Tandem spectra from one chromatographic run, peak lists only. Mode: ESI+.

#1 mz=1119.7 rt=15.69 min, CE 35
759.6 100
511.3 90
643.2 74
583.3 69
1083.4 44
626.2 36
948.6 26

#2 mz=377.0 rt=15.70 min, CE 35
309.0 100
308.0 29

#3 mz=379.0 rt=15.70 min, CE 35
311.0 100
310.0 31

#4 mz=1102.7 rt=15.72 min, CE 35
665.2 100
666.3 69
1084.6 38
647.3 35
1044.5 22
648.3 21
486.2 20
1083.7 19
485.3 19
892.4 11

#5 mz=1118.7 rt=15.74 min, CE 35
1069.8 100
414.2 44
758.6 21

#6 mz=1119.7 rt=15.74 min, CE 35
759.5 100
810.9 99
680.4 77
977.9 45
923.2 19

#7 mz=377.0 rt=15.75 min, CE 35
309.0 100
308.0 32

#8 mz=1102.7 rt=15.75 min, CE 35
665.3 100
666.3 84
1084.7 34
647.3 27
648.3 27
485.3 25
1083.9 20
1044.4 19
486.4 17
892.4 15

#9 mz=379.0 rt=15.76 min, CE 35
311.0 100
310.1 34

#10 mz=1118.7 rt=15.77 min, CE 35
854.4 100
1100.8 68
665.2 42
1008.1 25

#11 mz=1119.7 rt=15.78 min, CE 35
1031.6 100
891.5 30

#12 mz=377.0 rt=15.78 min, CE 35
309.0 100
308.0 32

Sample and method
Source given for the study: Brassica oleracea var. capitata
Instrument: LTQ-FT (Thermo Fisher Scientific)
Run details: tissue: leaf; organism: Brassica oleracea var. capitata; cultivar: YR Seisyun; treatment: 6t compost
Project: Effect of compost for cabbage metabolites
